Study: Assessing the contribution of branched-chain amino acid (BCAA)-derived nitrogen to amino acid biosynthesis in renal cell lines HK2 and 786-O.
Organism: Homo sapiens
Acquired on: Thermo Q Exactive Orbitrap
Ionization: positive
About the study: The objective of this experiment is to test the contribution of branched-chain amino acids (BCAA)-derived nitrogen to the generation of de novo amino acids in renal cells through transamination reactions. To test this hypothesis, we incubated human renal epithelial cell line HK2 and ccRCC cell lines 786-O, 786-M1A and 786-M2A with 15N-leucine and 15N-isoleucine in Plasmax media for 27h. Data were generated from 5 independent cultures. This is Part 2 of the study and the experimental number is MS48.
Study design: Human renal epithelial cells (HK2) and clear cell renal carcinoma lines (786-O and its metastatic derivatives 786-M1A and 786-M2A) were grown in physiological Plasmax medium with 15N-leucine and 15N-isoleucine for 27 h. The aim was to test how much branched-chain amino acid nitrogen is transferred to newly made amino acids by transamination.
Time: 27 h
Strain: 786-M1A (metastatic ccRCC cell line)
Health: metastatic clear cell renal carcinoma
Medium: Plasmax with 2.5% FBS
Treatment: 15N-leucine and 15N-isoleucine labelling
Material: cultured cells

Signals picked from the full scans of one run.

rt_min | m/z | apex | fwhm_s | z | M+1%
8.86 | 211.012 | 1.8e5 | 29 | - | -
8.86 | 528.068 | 1.5e5 | 6 | - | -
8.86 | 227.102 | 1.3e5 | 60 | - | -
8.86 | 142.086 | 1.2e5 | 86 | - | -
8.86 | 121.062 | 1.2e5 | 16 | - | -
8.86 | 180.101 | 1.1e5 | 52 | - | -
8.86 | 406.278 | 8.7e4 | 13 | - | -
8.86 | 313.190 | 8.6e4 | 10 | - | -
8.86 | 172.109 | 8.6e4 | 48 | - | -
8.86 | 209.068 | 8.4e4 | 9 | - | -
8.88 | 381.072 | 7.2e5 | 27 | - | -
8.88 | 233.062 | 3.2e5 | 15 | - | -
8.88 | 125.071 | 2.8e5 | 121 | - | -
8.88 | 136.061 | 2.8e5 | 107 | - | -
8.88 | 212.125 | 2.3e5 | 5 | - | -
8.88 | 125.107 | 2.3e5 | 103 | - | -
8.88 | 463.977 | 1.9e5 | 6 | - | -
8.88 | 427.153 | 1.6e5 | 34 | - | -
8.88 | 126.015 | 1.4e5 | 15 | - | -
8.88 | 448.062 | 1.4e5 | 19 | - | -
8.88 | 139.086 | 8.5e4 | 58 | - | -
8.90 | 441.995 | 2.1e5 | 27 | - | -
8.90 | 147.983 | 2.1e5 | 86 | - | -
8.90 | 567.009 | 1.8e5 | 20 | - | -
8.90 | 292.101 | 1.2e5 | 13 | - | -
8.90 | 610.973 | 1.2e5 | 8 | - | -
8.90 | 212.178 | 1.2e5 | 16 | - | -
8.90 | 189.123 | 1.1e5 | 65 | - | -
8.92 | 86.060 | 7.7e5 | 93 | - | -
8.92 | 310.112 | 3.4e5 | 20 | - | -
8.92 | 245.079 | 2.3e5 | 14 | - | -
8.92 | 143.081 | 1.8e5 | 28 | - | -
8.92 | 596.214 | 1.5e5 | 15 | - | -
8.92 | 364.341 | 1.2e5 | 98 | - | -
8.92 | 117.067 | 1.1e5 | 10 | - | -
8.92 | 103.086 | 1.1e5 | 99 | - | -
8.92 | 225.122 | 9.5e4 | 82 | - | -
8.92 | 85.047 | 8.8e4 | 6 | - | -
8.92 | 112.087 | 8.2e4 | 25 | - | -
8.94 | 126.017 | 4.1e5 | 10 | - | -
